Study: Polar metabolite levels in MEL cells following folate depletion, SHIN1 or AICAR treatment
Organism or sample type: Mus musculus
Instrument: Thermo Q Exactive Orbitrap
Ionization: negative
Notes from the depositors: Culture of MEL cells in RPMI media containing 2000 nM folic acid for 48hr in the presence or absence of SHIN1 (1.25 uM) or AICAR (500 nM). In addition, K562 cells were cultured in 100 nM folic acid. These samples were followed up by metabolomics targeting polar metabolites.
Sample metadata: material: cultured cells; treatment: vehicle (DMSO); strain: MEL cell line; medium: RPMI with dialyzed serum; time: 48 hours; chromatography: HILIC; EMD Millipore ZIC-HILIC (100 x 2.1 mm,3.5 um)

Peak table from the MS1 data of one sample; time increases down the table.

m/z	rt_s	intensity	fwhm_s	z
438.106	252	1.7e5	11	-
294.993	252	8.5e4	30	-
409.079	254	1.1e6	13	1
347.081	254	2.9e5	37	1
184.062	254	1.9e5	20	-
511.105	254	1.2e5	20	-
873.674	254	8.5e4	11	-
198.104	254	8.3e4	17	-
100.040	255	6.9e5	44	-
145.052	255	5.9e5	11	-
298.057	255	4.1e5	24	1
157.052	255	3.5e5	18	-
429.079	255	3.1e5	30	-
214.083	255	2.6e5	24	-
113.024	255	2.5e5	21	-
159.041	255	2.5e5	17	-
201.040	255	1.9e5	20	-
103.999	255	1.4e5	39	-
367.105	255	1.3e5	9	-
165.030	255	9.0e4	20	-
225.051	257	9.9e5	14	1
147.030	257	9.3e5	17	-
185.020	257	4.9e5	26	-
157.014	257	3.7e5	6	-
251.067	257	2.9e5	34	-
224.044	257	2.4e5	14	-
323.079	257	2.0e5	14	-
226.035	257	1.5e5	30	-
88.040	257	9.6e4	74	-
478.103	257	9.4e4	11	-
373.089	257	8.9e4	39	-
523.110	257	8.2e4	9	-
72.993	258	1.0e6	9	-
321.063	258	8.8e5	13	1
330.046	258	7.5e5	17	1
178.051	258	6.1e5	33	-
102.999	258	4.6e5	17	-
367.052	258	4.2e5	23	-
163.015	258	4.1e5	16	-
286.056	258	3.2e5	26	-
